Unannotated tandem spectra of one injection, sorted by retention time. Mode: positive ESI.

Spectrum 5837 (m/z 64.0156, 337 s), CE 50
40.7495 (100)

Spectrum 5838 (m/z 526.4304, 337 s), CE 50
95.7432 (89), 99.0671 (85), 107.6405 (88), 195.0127 (80), 213.6657 (86), 467.4034 (100)

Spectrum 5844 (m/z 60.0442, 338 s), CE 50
42.0339 (1), 43.0178 (36), 60.0443 (100)

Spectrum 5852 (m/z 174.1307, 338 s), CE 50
42.0702 (89), 50.0821 (70), 76.7977 (72), 77.4016 (100), 99.6533 (79), 136.3642 (79), 146.6263 (82), 147.0818 (75), 149.5226 (78)

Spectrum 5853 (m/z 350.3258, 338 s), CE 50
64.2825 (65), 77.2382 (82), 83.8344 (68), 95.2578 (69), 104.3067 (64), 229.0016 (100), 348.0288 (61)

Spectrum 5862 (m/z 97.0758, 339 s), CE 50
97.0394 (16), 97.0759 (100)

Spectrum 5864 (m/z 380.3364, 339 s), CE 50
51.1562 (100), 83.0895 (94), 94.4982 (95)

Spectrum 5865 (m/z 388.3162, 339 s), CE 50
58.9250 (79), 59.0611 (100), 67.8285 (80), 112.8901 (75)

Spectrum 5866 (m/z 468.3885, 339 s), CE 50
56.2585 (81), 63.2228 (86), 66.1125 (79), 124.9715 (100), 251.8825 (95), 305.1651 (91), 330.6325 (94)

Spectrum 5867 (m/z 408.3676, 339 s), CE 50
62.3470 (96), 66.0408 (88), 130.2404 (98), 381.9365 (100)

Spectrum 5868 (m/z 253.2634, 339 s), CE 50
73.0922 (21), 77.9591 (21), 128.8499 (21), 170.9735 (19), 253.2630 (100)

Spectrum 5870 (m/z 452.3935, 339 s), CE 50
63.6630 (92), 81.3272 (99), 91.4304 (89), 162.7240 (96), 173.7863 (83), 191.7051 (80), 293.1374 (82), 373.7528 (100)

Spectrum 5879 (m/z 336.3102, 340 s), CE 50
55.1738 (86), 82.6238 (86), 87.1285 (85), 108.0825 (83), 205.8564 (100)

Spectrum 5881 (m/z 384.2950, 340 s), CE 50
154.2912 (81), 210.7012 (79), 215.8060 (83), 270.8485 (100)

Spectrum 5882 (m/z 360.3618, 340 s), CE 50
66.0826 (49), 91.0542 (100), 127.1270 (43), 360.3665 (76)

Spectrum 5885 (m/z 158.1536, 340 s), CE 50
43.0195 (69), 72.6503 (69), 121.7536 (60), 158.1543 (100)

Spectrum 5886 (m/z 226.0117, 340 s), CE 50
79.5738 (97), 106.7156 (92), 109.7730 (100), 160.7970 (93)

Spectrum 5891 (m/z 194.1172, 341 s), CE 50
58.0653 (28), 68.9541 (15), 107.0492 (18), 135.0441 (100), 194.1172 (79)

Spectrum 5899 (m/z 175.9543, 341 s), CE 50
44.1917 (100), 62.2202 (93), 124.7908 (97)

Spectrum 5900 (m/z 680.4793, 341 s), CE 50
75.3099 (100), 76.9117 (75), 135.2290 (69), 137.8088 (74), 228.4326 (74), 281.4630 (77), 622.9293 (83)

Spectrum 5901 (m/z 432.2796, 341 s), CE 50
141.9162 (100), 175.2476 (91)

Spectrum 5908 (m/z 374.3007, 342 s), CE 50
54.7714 (100), 84.4004 (82), 91.7879 (96), 121.2085 (89), 149.9939 (86), 213.1593 (95)

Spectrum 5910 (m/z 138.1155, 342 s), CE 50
91.1068 (100), 91.1133 (45), 92.1105 (58), 133.8808 (35)

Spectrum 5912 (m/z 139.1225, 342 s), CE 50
44.0486 (2), 47.0532 (10), 74.0866 (17), 92.1101 (100), 121.0397 (2), 139.1220 (8)

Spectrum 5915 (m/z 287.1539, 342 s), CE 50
177.0673 (68), 180.0811 (100), 194.7920 (32), 222.0257 (29)

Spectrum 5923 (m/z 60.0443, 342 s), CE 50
42.0337 (3), 43.0178 (35), 60.0443 (100)

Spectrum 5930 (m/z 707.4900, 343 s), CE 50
114.8243 (100), 138.7871 (77), 192.8449 (85), 234.5881 (78), 262.3710 (98), 433.0673 (78)

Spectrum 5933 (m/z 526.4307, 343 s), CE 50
88.2053 (100), 99.0219 (81), 100.3283 (93), 176.6010 (89), 268.6104 (89), 320.1606 (92)

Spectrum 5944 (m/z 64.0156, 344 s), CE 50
47.8902 (100)

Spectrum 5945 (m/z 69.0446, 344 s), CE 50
47.9112 (17), 48.6583 (16), 51.9705 (19), 58.2034 (21), 69.0447 (100)

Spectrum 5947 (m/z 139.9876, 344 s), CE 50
47.3406 (71), 51.7873 (68), 57.9346 (71), 78.7930 (59), 116.9722 (100)

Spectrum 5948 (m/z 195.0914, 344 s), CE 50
45.0334 (100), 51.0550 (15), 56.9226 (15), 89.0597 (31), 195.0929 (35)

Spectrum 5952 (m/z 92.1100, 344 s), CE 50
47.0531 (82), 50.3246 (55), 55.7867 (67), 73.2084 (49), 74.0870 (59), 92.1105 (100)

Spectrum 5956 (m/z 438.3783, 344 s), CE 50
52.0345 (100), 149.5689 (90), 158.1854 (87), 181.1722 (90), 191.7080 (89)

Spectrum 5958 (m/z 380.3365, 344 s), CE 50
50.6041 (100), 50.6070 (81), 56.5640 (85), 62.5343 (82), 68.9930 (83), 90.3860 (98), 145.9725 (85), 263.3416 (96), 315.6790 (84)

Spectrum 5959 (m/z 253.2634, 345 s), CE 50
53.9814 (38), 58.5825 (35), 77.5921 (33), 107.2100 (41), 253.2644 (100)

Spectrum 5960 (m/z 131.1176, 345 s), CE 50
104.0456 (26), 131.1180 (100)

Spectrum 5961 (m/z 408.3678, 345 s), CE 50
194.0720 (100), 201.8936 (90), 245.1530 (95), 267.0906 (98), 305.0694 (94)

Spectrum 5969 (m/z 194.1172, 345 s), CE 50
58.0651 (36), 80.9423 (14), 107.0497 (22), 135.0443 (100), 194.1169 (62)

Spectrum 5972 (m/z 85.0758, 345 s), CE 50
46.2368 (51), 85.0762 (100)

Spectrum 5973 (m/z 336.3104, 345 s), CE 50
51.7415 (81), 54.1539 (85), 61.3357 (84), 102.3192 (83), 127.9395 (76), 131.0273 (79), 167.3309 (82), 201.2957 (83), 325.7781 (100)

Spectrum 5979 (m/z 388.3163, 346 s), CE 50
57.1623 (78), 59.6458 (74), 74.0341 (69), 89.0600 (100), 94.5488 (99), 122.2506 (82), 186.0185 (77)

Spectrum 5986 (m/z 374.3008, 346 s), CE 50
70.8566 (100), 97.5144 (98), 141.3559 (81), 151.9321 (95), 185.2559 (91)

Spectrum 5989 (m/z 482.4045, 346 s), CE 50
67.8196 (78), 89.0601 (94), 133.0852 (100), 144.4274 (92), 169.5377 (83), 210.2502 (86)

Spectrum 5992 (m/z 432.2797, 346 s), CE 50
50.2862 (87), 57.6492 (86), 67.2454 (83), 77.2567 (81), 97.5650 (92), 98.8944 (93), 103.6447 (100), 242.5060 (93)

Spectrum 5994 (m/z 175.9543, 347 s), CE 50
92.9453 (93), 121.5859 (89), 123.3921 (92), 131.5853 (100)

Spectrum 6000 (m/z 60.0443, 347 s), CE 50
42.0337 (2), 43.0178 (36), 60.0443 (100)

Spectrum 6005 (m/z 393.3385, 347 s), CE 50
75.0734 (29), 119.0205 (32), 160.8654 (31), 251.1646 (35), 322.2541 (100), 367.8447 (31), 391.0075 (36)

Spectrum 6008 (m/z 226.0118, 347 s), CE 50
61.0568 (86), 68.5198 (100), 76.8753 (82), 85.4633 (80), 85.8326 (84), 100.8361 (84), 102.2669 (91)

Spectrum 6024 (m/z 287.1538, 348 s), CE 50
88.0278 (35), 97.0051 (47), 100.8702 (34), 126.9364 (33), 177.0676 (100), 180.0814 (61)

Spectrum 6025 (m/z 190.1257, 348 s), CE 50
48.1337 (87), 65.2406 (100), 65.2983 (96), 89.4547 (78), 94.3822 (100), 121.7959 (95), 190.1263 (100)

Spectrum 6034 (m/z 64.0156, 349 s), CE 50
41.1131 (96), 41.4958 (100), 42.9481 (86), 45.6075 (96), 55.6650 (94)

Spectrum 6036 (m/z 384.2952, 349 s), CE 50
50.5533 (55), 59.0490 (100), 72.7117 (64), 75.7708 (57), 82.6828 (63), 90.1052 (58)

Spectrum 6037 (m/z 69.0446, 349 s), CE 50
42.3255 (18), 69.0447 (100)

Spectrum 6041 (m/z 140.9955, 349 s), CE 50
99.5098 (96), 107.1047 (100), 133.6009 (100)

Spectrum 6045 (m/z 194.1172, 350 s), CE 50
58.0652 (35), 107.0489 (21), 135.0440 (100), 194.1173 (77)

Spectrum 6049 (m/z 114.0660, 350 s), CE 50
44.0494 (100), 114.0658 (98)

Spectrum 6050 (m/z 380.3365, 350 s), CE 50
55.6211 (89), 148.3750 (87), 172.9757 (96), 184.4131 (99), 195.4057 (89), 346.7184 (100)

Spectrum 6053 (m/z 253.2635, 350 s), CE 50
78.9536 (28), 151.8519 (31), 193.2084 (27), 253.2631 (100)

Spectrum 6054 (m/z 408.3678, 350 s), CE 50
67.9526 (100), 106.0058 (87), 175.9795 (86), 201.8760 (98), 343.0872 (79)

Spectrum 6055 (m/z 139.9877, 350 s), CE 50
53.2827 (34), 57.5531 (41), 116.9720 (100)

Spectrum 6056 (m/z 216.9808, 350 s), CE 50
57.8923 (86), 64.9954 (100), 70.9812 (91), 71.0736 (95)

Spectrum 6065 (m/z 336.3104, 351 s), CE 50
51.0223 (87), 52.9365 (82), 68.0361 (82), 90.0292 (83), 95.9828 (82), 99.0396 (77), 126.0642 (75), 132.0376 (79), 139.9324 (80), 150.8162 (81), 151.1924 (82), 250.9215 (82), 314.0783 (100), 314.2370 (79)

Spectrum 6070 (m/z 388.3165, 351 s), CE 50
55.3430 (79), 94.6551 (83), 94.7058 (86), 178.2974 (80), 262.8265 (100), 350.0969 (79)

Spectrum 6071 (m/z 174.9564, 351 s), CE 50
42.9732 (86), 45.1382 (93), 57.7159 (87), 66.4075 (100), 78.2344 (96), 92.4952 (88), 106.5376 (99)

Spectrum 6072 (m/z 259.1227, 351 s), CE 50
93.5308 (45), 129.4803 (44), 167.0732 (100)

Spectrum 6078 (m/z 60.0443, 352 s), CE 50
42.0337 (2), 43.0178 (34), 60.0443 (100)

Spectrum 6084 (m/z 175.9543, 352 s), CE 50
50.7272 (79), 58.8448 (81), 70.6526 (87), 79.3693 (100), 87.9136 (83), 136.8518 (97), 142.1418 (85)

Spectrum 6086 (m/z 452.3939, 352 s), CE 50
51.3151 (71), 52.2821 (67), 56.6727 (100), 72.5046 (67), 98.3534 (72), 119.9614 (74), 179.3786 (77)

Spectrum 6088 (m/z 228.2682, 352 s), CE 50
50.9120 (64), 191.8387 (81), 219.2419 (71), 228.2704 (100)

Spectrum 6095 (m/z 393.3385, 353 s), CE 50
59.5876 (15), 86.1540 (23), 89.5696 (17), 250.1572 (19), 276.1985 (19), 322.2543 (100)

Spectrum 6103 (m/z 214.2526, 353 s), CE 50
49.4647 (64), 79.5200 (53), 108.9684 (61), 119.4171 (55), 133.6572 (66), 141.7632 (67), 214.2516 (100)

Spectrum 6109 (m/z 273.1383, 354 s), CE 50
54.5162 (35), 61.2215 (35), 112.7853 (34), 167.0739 (100), 180.0811 (84), 273.1357 (52)

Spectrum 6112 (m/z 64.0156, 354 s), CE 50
47.9413 (89), 48.3601 (73), 50.8715 (100)

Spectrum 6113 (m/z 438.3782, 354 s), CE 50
51.5295 (91), 61.2819 (88), 61.3848 (96), 69.9676 (100), 74.4704 (86), 77.6802 (97), 107.3808 (85), 218.7356 (91)

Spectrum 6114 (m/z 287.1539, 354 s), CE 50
81.0702 (29), 177.0677 (52), 180.0811 (100), 248.2001 (26), 256.2416 (25)

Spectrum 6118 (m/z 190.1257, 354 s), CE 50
60.9073 (78), 85.0777 (81), 141.1244 (75), 190.1268 (100)

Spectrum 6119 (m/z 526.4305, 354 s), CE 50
58.1477 (86), 95.6443 (72), 102.7907 (80), 118.7433 (76), 268.6750 (73), 289.5903 (73), 326.6317 (88), 408.0152 (100)

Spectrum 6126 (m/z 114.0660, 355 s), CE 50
44.0495 (91), 46.0640 (17), 114.0659 (100)

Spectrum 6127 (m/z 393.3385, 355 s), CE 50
50.7362 (78), 55.5371 (71), 55.9612 (68), 56.4449 (66), 323.2591 (100)

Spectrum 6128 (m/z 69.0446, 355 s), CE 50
46.4127 (15), 69.0447 (100)

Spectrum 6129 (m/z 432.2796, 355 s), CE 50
59.3491 (83), 68.0417 (78), 70.1283 (83), 76.7805 (100), 150.6481 (85), 152.5229 (93), 166.1021 (88), 226.0408 (88)

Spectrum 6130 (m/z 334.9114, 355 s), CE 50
58.8545 (82), 62.0526 (100), 74.4288 (73), 94.1809 (86), 126.8436 (80), 172.5806 (85), 173.2708 (90), 198.6514 (86)

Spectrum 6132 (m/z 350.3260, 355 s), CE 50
65.9115 (90), 67.0935 (98), 175.1499 (100), 226.0881 (91)

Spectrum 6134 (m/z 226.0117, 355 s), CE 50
76.3078 (92), 93.4776 (89), 94.6021 (85), 116.3666 (92), 119.9149 (100)

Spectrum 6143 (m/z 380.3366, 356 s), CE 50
60.3460 (100), 61.0301 (83), 108.8448 (90), 161.6818 (80), 162.5513 (79), 329.5851 (94)

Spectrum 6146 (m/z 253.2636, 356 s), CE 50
61.4846 (26), 111.5705 (27), 193.2945 (29), 242.6869 (29), 250.0266 (31), 253.2645 (100)

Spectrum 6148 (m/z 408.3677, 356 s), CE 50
78.3565 (85), 82.5713 (87), 119.4156 (85), 149.3953 (100), 159.1749 (83)

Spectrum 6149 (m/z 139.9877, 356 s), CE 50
57.9348 (48), 90.0629 (48), 116.9720 (100), 139.9877 (45)

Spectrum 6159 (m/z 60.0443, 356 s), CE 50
42.0337 (2), 43.0178 (36), 60.0444 (100)

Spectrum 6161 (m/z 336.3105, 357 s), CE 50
53.1698 (88), 77.9724 (86), 89.9427 (88), 94.7623 (87), 141.6349 (82), 160.0174 (100)

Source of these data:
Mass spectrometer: Thermo Orbitrap Exploris 240
Run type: blank
Data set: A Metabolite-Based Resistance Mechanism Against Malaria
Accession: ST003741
